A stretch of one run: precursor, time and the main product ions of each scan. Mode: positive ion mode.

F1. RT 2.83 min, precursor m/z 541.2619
133.0844 3
164.0679 5
177.1137 3
182.0800 8
323.1578 6
481.2628 8
482.2766 3
539.2664 83
541.2616 100

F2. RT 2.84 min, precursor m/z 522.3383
89.0590 35
133.0854 40
177.1119 21
221.1384 6
459.2807 4
503.3059 100
504.3106 23
505.3134 5
520.3325 85
522.3375 5

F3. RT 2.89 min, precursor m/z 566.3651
89.0589 29
133.0857 30
177.1118 14
221.1379 4
547.3330 66
548.3376 16
549.3385 4
564.3591 100
566.3651 6

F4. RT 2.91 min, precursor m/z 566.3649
89.0588 31
133.0856 31
177.1123 15
221.1378 4
547.3328 67
548.3356 17
549.3375 4
564.3596 100
566.3633 6

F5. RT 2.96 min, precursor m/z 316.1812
89.0584 100
159.0938 33
196.0850 33
219.1196 32
233.0748 42
251.0806 41
271.1322 30
277.0939 48
293.1448 63
301.1533 30

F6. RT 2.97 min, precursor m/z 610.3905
89.0588 23
133.0855 27
177.1115 12
591.3589 48
592.3633 14
593.3631 3
608.3854 100
610.3904 7

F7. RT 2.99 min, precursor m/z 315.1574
89.0589 6
163.0281 4
183.0741 4
207.0548 9
251.0793 10
277.0965 6
293.1408 9
300.1557 5
313.1501 10
315.1570 100

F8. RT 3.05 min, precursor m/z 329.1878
89.0586 100
90.0631 8
133.0851 52
144.0769 42
166.0884 25
177.1143 29
210.1163 7
221.1418 9
277.2013 8
295.0951 8

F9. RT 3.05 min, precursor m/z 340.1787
89.0585 11
122.0665 3
133.0860 4
144.0740 4
166.0911 2
177.1126 3
178.1201 2
338.1681 3
338.6724 3
340.1789 100

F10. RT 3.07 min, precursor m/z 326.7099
80.0540 23
89.0581 100
102.0665 19
133.0844 50
142.0889 19
155.1002 29
164.0689 26
177.1118 49
221.1457 25
318.1935 22

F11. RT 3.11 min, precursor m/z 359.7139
87.0428 21
89.0589 100
133.0859 98
144.0782 50
166.0901 74
177.1116 37
188.1026 50
210.1177 30
221.1376 15
351.1988 48

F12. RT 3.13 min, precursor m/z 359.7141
89.0585 100
133.0852 52
144.0752 25
166.0900 75
175.0932 15
177.1106 41
188.1040 52
210.1164 30
232.1259 14
351.1991 27

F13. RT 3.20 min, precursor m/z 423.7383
87.0433 20
89.0589 100
133.0853 93
252.1260 22
263.1499 18
274.1378 25
404.2354 31
404.7389 20
415.2267 69
415.7307 28

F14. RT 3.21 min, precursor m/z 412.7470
87.0433 35
89.0583 100
133.0849 75
144.0787 14
177.1112 26
219.1238 18
241.1337 18
263.1507 21
404.2348 31
411.2102 15

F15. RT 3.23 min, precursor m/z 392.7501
89.0587 100
124.0807 11
133.0860 82
144.0772 12
155.0985 28
177.1127 66
199.1259 18
221.1380 22
365.0921 22
384.2346 13

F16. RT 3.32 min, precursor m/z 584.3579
89.0592 41
133.0848 49
177.1125 18
393.2103 16
567.3326 51
567.8353 29
575.8446 41
576.3455 21
578.3225 100
578.8239 39

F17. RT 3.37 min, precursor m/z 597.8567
87.0423 25
89.0592 82
133.0849 100
155.0694 22
177.1111 52
305.1564 20
437.2329 21
589.3432 62
589.8463 48
597.8641 30

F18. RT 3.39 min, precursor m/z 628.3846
89.0586 46
133.0845 53
177.1117 25
481.2646 21
611.3598 31
611.8596 23
619.8724 44
620.3701 37
622.3483 100
622.8502 45

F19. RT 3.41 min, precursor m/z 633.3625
87.0432 20
89.0586 84
133.0855 100
177.1132 38
622.3493 42
622.8487 29
623.3525 16
630.3325 40
630.8342 26
631.3555 14

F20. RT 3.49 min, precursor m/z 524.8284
89.0590 90
133.0855 100
166.0898 14
177.1118 53
188.1033 15
199.1249 30
221.1398 42
243.1514 25
265.1642 15
516.3199 16

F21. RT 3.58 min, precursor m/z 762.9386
89.0589 79
133.0851 100
177.1119 33
751.9510 48
752.4500 51
754.4242 58
754.9294 42
760.4633 35
760.9628 27
762.9388 97

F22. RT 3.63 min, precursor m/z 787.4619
89.0580 87
133.0849 100
177.1114 69
284.1268 29
415.2490 24
776.4444 31
776.9407 35
784.4127 27
784.9546 80
785.4449 86

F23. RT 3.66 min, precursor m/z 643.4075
89.0581 55
133.0854 100
177.1129 49
221.1376 21
254.1451 17
634.8962 75
635.4005 45
635.8990 17
637.3735 29
643.4084 94

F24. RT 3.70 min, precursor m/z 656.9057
87.0446 15
89.0585 96
124.0819 15
133.0851 100
166.0890 18
177.1133 72
199.1266 16
221.1349 34
655.3554 17
656.9025 40

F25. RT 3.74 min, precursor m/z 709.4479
89.0584 63
133.0844 65
144.0759 17
177.1136 29
221.1354 15
700.9348 32
701.4270 21
701.9446 19
703.4127 23
709.4512 100

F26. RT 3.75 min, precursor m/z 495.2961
89.0590 5
133.0844 4
396.3258 60
397.3309 17
414.3367 100
415.3397 25
416.3472 6
493.2201 6
495.2965 21

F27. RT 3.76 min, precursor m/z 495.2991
89.0594 19
133.0851 20
166.0914 12
177.1147 15
210.1171 11
396.3279 52
397.3320 17
414.3371 100
415.3410 28
495.2957 22

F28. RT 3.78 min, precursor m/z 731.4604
89.0585 22
133.0863 36
177.1109 27
221.1330 13
461.2005 14
723.4342 10
723.9289 15
725.4311 13
729.3261 10
731.4570 100

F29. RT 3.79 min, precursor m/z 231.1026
85.0774 6
86.0871 4
97.1059 5
133.1017 5
146.0758 4
159.1243 4
217.0869 11
225.0791 6
227.0943 4
231.1035 100

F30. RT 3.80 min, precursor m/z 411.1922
201.1007 10
244.1220 7
245.1273 24
259.1413 14
287.1387 43
288.1366 11
304.1439 9
305.1492 100
306.1529 18
409.2125 10

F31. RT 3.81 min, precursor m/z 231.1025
85.0728 9
86.0834 7
118.9187 4
121.1023 3
161.0732 3
170.1475 7
171.0882 3
201.0842 3
217.0898 17
231.1024 100

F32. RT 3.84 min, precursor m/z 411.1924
217.1308 9
245.1290 37
259.1423 9
286.1325 11
287.1399 69
288.1479 9
304.1396 8
305.1502 100
306.1500 17
409.2109 10

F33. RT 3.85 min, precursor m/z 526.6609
87.0431 23
89.0583 100
124.0797 24
133.0842 62
166.0903 19
177.1130 56
199.1231 16
221.1364 37
243.1465 20
316.1272 17

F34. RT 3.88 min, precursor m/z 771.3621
268.1348 40
284.1293 89
296.1278 27
301.1543 37
343.1635 100
344.1700 28
419.1968 28
461.2021 27
591.3150 29
771.3634 48

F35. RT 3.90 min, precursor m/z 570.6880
89.0589 86
102.0666 27
133.0851 94
146.0954 18
155.1002 19
177.1115 100
188.1049 36
210.1122 23
221.1361 43
232.1315 18

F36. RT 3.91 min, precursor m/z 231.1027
85.0751 20
86.0840 11
87.0825 3
97.0423 2
154.0605 4
197.0641 2
211.0591 4
217.0862 2
225.0767 2
231.1023 100

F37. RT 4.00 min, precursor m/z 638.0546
80.0530 46
89.0588 100
117.0920 22
124.0794 51
133.0847 66
155.1007 35
177.1122 56
221.1369 37
437.2437 21
636.3491 21

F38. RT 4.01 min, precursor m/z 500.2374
89.0587 75
124.0790 34
133.0863 67
177.1118 40
345.1428 84
346.1465 27
363.1545 100
364.1570 28
467.2080 46
500.2349 36

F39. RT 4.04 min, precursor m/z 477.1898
227.0836 15
254.0818 14
283.1180 72
284.1306 28
311.1545 47
312.1586 20
393.1157 29
418.1533 23
435.1827 41
477.1927 100

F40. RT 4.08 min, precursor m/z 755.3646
268.1319 70
269.1349 17
280.1334 16
301.1536 39
343.1661 100
344.1691 17
393.2159 17
403.2015 20
591.3204 17
755.3632 43

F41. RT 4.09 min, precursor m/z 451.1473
254.0803 13
255.1234 11
282.1124 8
283.1190 100
284.1229 22
299.1142 21
311.1502 100
312.1558 22
393.1224 19
451.1464 45

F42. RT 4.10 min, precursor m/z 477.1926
173.1307 10
254.0809 14
283.1159 58
311.1491 42
312.1552 11
392.1347 10
449.1943 53
450.2021 13
459.1772 21
477.1919 100

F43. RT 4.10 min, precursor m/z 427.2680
117.0729 8
117.0876 12
175.1311 10
355.2600 8
373.2680 7
425.1770 14
425.2143 8
425.2647 10
425.2910 12
427.2679 100

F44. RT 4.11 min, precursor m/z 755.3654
268.1332 83
280.1337 20
301.1534 39
343.1649 100
344.1689 24
403.2028 18
443.1947 20
591.3173 25
630.2886 19
755.3639 40

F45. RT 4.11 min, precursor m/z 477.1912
161.1328 9
255.1224 14
283.1196 37
309.2596 10
311.1515 32
327.2675 12
355.2612 14
449.1961 35
459.1770 10
477.1913 100

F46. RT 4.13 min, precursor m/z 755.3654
268.1341 70
269.1344 24
280.1330 18
301.1527 47
343.1644 100
344.1686 19
403.2007 21
568.2852 14
591.3151 16
755.3636 28

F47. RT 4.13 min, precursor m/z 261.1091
75.0630 8
151.1190 8
159.0685 9
165.1647 8
174.1855 8
203.1444 9
205.0597 9
213.1032 8
237.8644 10
261.1107 100

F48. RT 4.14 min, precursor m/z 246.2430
124.0849 8
125.0851 10
157.0703 9
163.1129 8
194.0949 8
203.1036 10
211.0792 11
232.1143 8
242.1324 7
246.2444 100

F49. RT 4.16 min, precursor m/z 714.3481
271.1399 10
299.1374 69
300.1419 12
465.2373 10
587.2885 100
588.2880 31
589.2662 14
589.3077 20
590.2948 18
714.3518 8

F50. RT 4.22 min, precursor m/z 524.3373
130.0488 4
134.0891 4
147.0744 5
148.0809 4
469.3168 4
486.3073 4
503.3423 5
521.3307 12
522.3416 8
524.3356 100

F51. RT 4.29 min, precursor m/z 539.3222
166.0527 100
309.2586 41
337.2528 12
355.2627 23
474.3210 44
475.3300 16
501.3438 16
536.3107 15
537.3124 16
539.3224 69

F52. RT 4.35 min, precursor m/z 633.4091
133.0826 15
200.1293 29
246.1326 27
388.2873 50
389.2784 15
543.3773 35
544.3754 14
630.4004 13
631.3531 15
633.4100 100

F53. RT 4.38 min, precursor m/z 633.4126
201.1320 14
245.1536 15
246.1360 21
247.1367 14
388.2849 97
389.2877 28
412.2866 12
543.3785 47
631.3439 11
633.4053 100

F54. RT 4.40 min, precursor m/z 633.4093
133.0870 10
182.1221 8
200.1295 9
246.1345 15
247.1350 10
388.2847 100
389.2863 32
394.2806 10
543.3849 23
633.4133 83

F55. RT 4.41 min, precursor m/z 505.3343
114.0548 12
161.1330 3
173.1383 4
283.1213 4
311.1488 12
355.2623 5
486.3255 5
502.3588 4
503.3460 4
505.3356 100

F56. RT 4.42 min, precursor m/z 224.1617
90.0457 9
91.0571 9
120.0897 10
135.0426 9
165.1609 9
171.0987 8
198.0724 20
205.9793 10
209.0127 9
224.1597 100

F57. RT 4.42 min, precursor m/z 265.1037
103.0517 9
120.0795 14
130.0782 8
136.9871 11
194.1086 8
218.1204 20
233.0690 8
255.1698 8
261.1860 9
265.1028 100

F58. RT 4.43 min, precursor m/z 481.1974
255.1136 7
273.1247 9
286.2283 7
299.1385 15
411.2897 10
478.3269 7
479.1915 6
479.2834 12
479.3215 8
481.1961 100

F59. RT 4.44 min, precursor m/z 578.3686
159.1202 8
162.1397 8
281.1755 8
379.2842 8
388.2850 18
389.2859 9
390.2905 8
442.2977 13
575.3441 13
578.3705 100

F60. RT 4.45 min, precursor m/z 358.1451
107.0476 40
130.0633 11
158.0599 95
159.0637 22
252.1018 100
303.2461 9
321.2137 11
355.6764 10
356.2891 9
358.1476 93

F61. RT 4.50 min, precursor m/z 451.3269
135.1157 9
187.1476 7
211.1478 8
215.1799 8
321.2560 9
339.2666 15
414.3002 100
415.3051 33
416.3087 7
432.3159 11

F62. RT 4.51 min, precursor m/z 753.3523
268.1339 56
280.1385 68
299.1409 50
301.1545 76
348.2066 39
391.2050 34
403.2030 48
465.2249 46
470.2922 44
753.3474 100

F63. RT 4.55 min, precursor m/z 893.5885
309.2582 17
337.2544 5
355.2636 13
356.2646 4
373.2745 6
430.2971 6
446.2902 21
447.2943 7
448.3057 100
449.3090 31

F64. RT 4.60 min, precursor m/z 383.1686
121.1022 12
231.1555 7
263.1267 10
323.1447 13
324.1564 9
328.1692 7
365.3152 11
381.1848 17
381.2456 7
383.1678 100

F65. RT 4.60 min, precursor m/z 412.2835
121.0912 6
123.0647 5
169.1058 8
223.1570 6
326.2116 5
343.2276 7
409.2020 5
410.2384 8
410.2846 5
412.2828 100

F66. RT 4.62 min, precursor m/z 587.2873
125.0970 5
240.1217 6
299.1392 69
300.1416 27
395.1869 5
454.2419 5
487.3090 5
585.2540 6
585.3947 5
587.2900 100

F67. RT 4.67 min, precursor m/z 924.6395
309.2578 22
310.2603 4
337.2535 6
355.2629 16
356.2679 4
373.2758 9
444.3115 6
462.3218 100
463.3256 30
464.3286 5

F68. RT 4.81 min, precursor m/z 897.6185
321.2571 7
339.2676 20
414.3008 100
415.3042 28
430.2944 15
432.3098 23
433.3129 7
448.3055 20
450.3221 83
451.3230 21

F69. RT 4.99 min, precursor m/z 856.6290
215.1824 5
229.1582 5
339.2690 8
428.3163 91
429.3188 38
446.3279 26
447.3286 14
462.3216 10
464.3369 100
465.3424 28

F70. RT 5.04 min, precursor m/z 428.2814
133.0621 15
200.1512 11
209.1373 11
274.1929 11
335.2414 11
353.2478 21
390.2674 10
409.2947 14
426.3213 18
428.2777 100

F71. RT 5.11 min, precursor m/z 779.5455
309.2578 17
325.2532 41
353.2487 16
355.2638 22
371.2580 100
372.2610 24
373.2731 23
389.2689 77
390.2725 20
391.2836 39

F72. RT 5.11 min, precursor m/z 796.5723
325.2530 19
371.2586 48
372.2623 14
389.2691 31
390.2705 8
391.2832 10
406.2947 54
407.2982 15
411.2508 100
412.2535 23

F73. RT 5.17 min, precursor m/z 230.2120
85.1020 3
90.0558 3
124.8279 2
125.9646 2
184.2039 3
202.2173 38
203.2183 3
212.2030 16
212.2354 5
230.2127 100

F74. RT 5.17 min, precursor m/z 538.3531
120.0797 25
166.0856 23
201.1663 12
215.1756 14
309.2589 21
327.2663 11
337.2554 13
356.2687 12
536.3461 13
538.3572 100

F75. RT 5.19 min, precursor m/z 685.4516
199.1472 8
227.1785 10
254.2491 8
272.2569 16
337.2545 12
355.2626 100
356.2682 22
357.2633 6
373.2757 65
374.2755 20

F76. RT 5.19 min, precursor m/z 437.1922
81.0715 8
123.1168 12
147.1221 11
149.0971 9
203.1706 9
399.3287 16
407.1163 9
418.2964 11
431.1384 11
437.1979 100

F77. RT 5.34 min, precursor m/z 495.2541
119.0859 14
133.0993 25
175.1487 50
203.1345 15
235.1690 20
375.2142 25
377.1961 13
415.2290 16
456.3448 20
495.2570 100

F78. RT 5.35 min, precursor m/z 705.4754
163.1479 3
215.1820 3
339.2669 7
357.2788 100
358.2820 22
359.2874 3
375.2889 10

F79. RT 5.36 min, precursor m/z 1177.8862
339.2686 7
357.2793 100
358.2825 27
359.2855 4
375.2894 13
376.2932 3
785.5928 40
786.5965 21
787.5997 6

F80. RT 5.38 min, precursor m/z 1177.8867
339.2686 6
357.2795 100
358.2826 27
359.2854 3
375.2898 13
376.2926 3
785.5932 38
786.5972 20
787.6019 5

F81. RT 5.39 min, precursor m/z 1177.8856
339.2683 5
357.2794 100
358.2829 25
373.2745 5
375.2897 15
783.5782 10
784.5804 6
785.5931 46
786.5963 24
787.6000 6

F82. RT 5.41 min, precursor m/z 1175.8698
339.2699 6
355.2636 12
357.2791 100
358.2824 28
373.2742 14
375.2898 17
783.5778 25
784.5796 12
785.5936 43
786.5963 21

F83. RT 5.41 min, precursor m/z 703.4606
225.1650 10
337.2520 45
338.2567 12
355.2637 100
356.2661 27
357.2790 86
358.2842 17
373.2742 82
374.2795 21
375.2891 10

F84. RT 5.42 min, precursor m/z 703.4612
213.1620 9
337.2540 29
338.2522 13
345.2028 9
355.2646 100
356.2647 26
357.2816 83
358.2831 24
373.2740 90
374.2802 27

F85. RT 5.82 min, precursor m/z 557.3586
133.0872 10
147.1169 12
325.2533 12
353.2513 11
393.3341 10
436.3234 22
437.3239 12
482.3271 49
483.3279 10
557.3561 100

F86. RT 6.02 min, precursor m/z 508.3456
89.0581 17
123.1156 18
150.0586 50
184.0726 53
341.2790 19
342.2834 14
442.3308 13
490.3322 100
491.3334 37
492.3398 20

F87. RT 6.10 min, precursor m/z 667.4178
89.0584 87
133.0850 100
177.1110 70
221.1366 32
247.2050 31
291.2319 25
660.0812 25
665.4235 60
665.7600 62
667.4111 74

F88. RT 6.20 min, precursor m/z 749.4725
89.0588 18
133.0856 28
177.1116 21
221.1384 12
247.2064 10
291.2314 15
407.2038 7
738.4604 7
746.9732 100
747.4734 82

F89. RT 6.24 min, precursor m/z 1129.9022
195.1379 4
323.2738 5
341.2840 10
359.2948 100
360.2978 26
735.5916 9
736.5956 5
753.6029 41
754.6062 22
755.6096 6

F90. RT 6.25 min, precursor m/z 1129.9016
195.1382 5
323.2742 5
341.2840 10
359.2949 100
360.2982 25
735.5920 9
736.5965 5
753.6035 38
754.6065 21
755.6099 6

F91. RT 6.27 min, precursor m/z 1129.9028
195.1381 4
323.2737 5
341.2838 10
359.2948 100
360.2981 25
735.5920 11
736.5955 5
753.6031 51
754.6064 26
755.6092 7

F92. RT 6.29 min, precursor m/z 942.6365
87.0432 9
89.0598 14
131.0681 5
133.0847 24
177.1142 10
183.1024 5
247.2050 23
291.2325 18
861.4857 5
942.6372 100

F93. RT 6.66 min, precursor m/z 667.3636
487.3073 7
488.3092 6
547.3253 7
605.3676 6
607.3459 21
664.3792 7
664.4675 10
665.3839 16
665.4130 13
667.3661 100

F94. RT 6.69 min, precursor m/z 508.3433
181.1234 5
374.3053 9
447.2704 6
491.3128 7
491.3683 10
492.3741 6
505.3145 9
505.3579 10
506.3472 9
508.3411 100

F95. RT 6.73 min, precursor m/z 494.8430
89.0585 94
133.0849 100
177.1122 79
188.1050 35
210.1159 36
221.1381 54
375.2518 63
435.2727 79
486.3321 39
493.3122 75

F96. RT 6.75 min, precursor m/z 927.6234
133.0859 5
685.3972 4
805.4327 3
865.4469 3
923.4942 5
923.6732 11
924.5029 5
924.6835 7
925.4765 24
927.6225 100

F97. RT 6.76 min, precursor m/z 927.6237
133.0871 5
625.3777 3
685.3950 4
865.4510 3
923.5005 4
923.6736 12
924.4964 4
924.6664 5
925.4783 31
927.6240 100

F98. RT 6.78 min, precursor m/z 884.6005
89.0601 2
133.0843 2
337.2466 1
880.5887 3
880.6462 7
881.5173 2
881.6201 2
881.6566 3
882.4828 2
884.6022 100

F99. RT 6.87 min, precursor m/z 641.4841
89.0586 69
133.0845 61
177.1109 50
255.2316 100
256.2353 22
271.2638 25
315.2888 16
459.2854 16
639.3698 25
641.4863 96

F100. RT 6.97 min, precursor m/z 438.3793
89.0598 25
98.9839 6
133.0874 21
177.1162 10
239.1492 35
271.2605 6
421.3542 100
422.3593 26
423.3542 6
438.3779 14

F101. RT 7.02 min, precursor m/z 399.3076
86.1014 7
109.0671 7
123.1173 9
132.1007 7
165.0963 6
359.2952 8
381.3188 8
397.3006 12
397.3418 11
399.3128 100

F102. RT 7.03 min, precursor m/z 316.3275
85.0656 4
109.0999 9
111.1168 6
122.0852 6
254.2818 5
256.2658 12
268.3000 25
280.3030 20
298.3104 100
299.3133 17

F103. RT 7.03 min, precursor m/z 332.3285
91.0528 5
119.0771 4
175.1089 3
177.1487 5
240.2688 19
249.2207 4
256.2597 4
269.3097 3
330.3354 23
332.3306 100

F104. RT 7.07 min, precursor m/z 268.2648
85.0992 6
95.0833 5
97.0980 6
99.1163 7
138.0970 6
190.1676 6
193.1965 7
218.2099 7
250.2484 5
268.2628 100

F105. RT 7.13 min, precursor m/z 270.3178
81.0675 9
133.0998 6
155.1749 7
188.1161 7
209.1123 5
216.1806 9
270.3150 100

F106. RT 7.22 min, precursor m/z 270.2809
85.0995 5
89.0625 4
155.1382 3
158.1560 3
226.2561 4
228.2357 5
235.1633 2
251.1931 3
268.3123 4
270.2779 100

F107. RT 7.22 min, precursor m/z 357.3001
86.0959 85
97.0612 3
121.1003 5
132.1010 100
225.2199 8
265.2469 5
310.3035 10
338.3040 4
339.3221 4
355.3262 8

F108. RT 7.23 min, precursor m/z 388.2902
104.0539 40
120.0638 20
120.0807 17
133.0317 34
150.0586 100
166.0878 26
195.1215 10
340.2805 18
368.3485 20
388.2880 19

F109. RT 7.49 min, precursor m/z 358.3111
80.0534 4
95.0857 6
101.0792 4
107.0862 4
120.0855 4
135.1153 4
145.1114 4
283.2681 6
356.3597 6
358.3095 100

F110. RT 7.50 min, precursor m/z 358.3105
119.0868 17
133.0991 7
175.1471 7
191.1754 10
199.1641 6
219.2085 9
310.3086 7
356.3260 8
356.7086 6
358.3082 100

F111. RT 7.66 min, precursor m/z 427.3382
120.0794 25
121.1048 2
131.0491 2
166.0860 42
175.1465 2
265.2568 2
384.3281 3
397.3400 3
425.3430 2
427.3399 100

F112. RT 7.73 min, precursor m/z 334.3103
91.0521 14
95.0487 4
97.1000 4
171.0153 4
180.1416 4
240.2691 34
241.2690 4
279.2302 6
332.3313 100
334.3125 64

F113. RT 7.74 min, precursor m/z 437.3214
95.0876 7
98.9832 100
116.9937 10
165.0948 12
203.1524 11
257.1698 9
267.1749 7
435.3409 10
435.3792 8
437.3224 86

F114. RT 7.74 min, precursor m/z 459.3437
109.0997 8
165.0914 100
166.0901 23
191.1064 8
205.1220 15
413.3443 39
414.3525 13
441.3372 44
442.3431 20
459.3470 27

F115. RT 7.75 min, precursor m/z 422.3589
86.0649 10
86.0950 36
132.1006 100
134.0865 10
149.1292 13
166.0915 13
239.1515 14
359.3437 11
420.3660 10
422.3650 42

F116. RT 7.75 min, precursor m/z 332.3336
85.1000 3
91.0541 17
98.0926 2
137.1305 2
188.1039 2
233.1867 2
240.2683 25
241.2725 8
330.3389 2
332.3318 100

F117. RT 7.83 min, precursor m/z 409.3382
85.1026 81
123.1206 81
128.0717 54
147.1136 60
165.0850 100
186.1385 95
287.2366 59
391.3354 73
393.3177 82
407.3698 90

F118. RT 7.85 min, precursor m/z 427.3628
109.0661 16
109.1000 10
133.0999 18
171.1200 14
203.1462 11
299.2413 12
315.2649 10
409.3459 100
425.3725 15
427.3589 80

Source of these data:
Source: Homo sapiens
Mass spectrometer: maXis
Study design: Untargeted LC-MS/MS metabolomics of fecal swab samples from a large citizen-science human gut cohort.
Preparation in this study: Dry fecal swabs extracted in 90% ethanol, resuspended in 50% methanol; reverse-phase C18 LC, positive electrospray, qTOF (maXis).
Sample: material: feces; extract: 90% ethanol, resuspended in 50% methanol; clinical group: healthy
Study: AmericanGut3K dataset
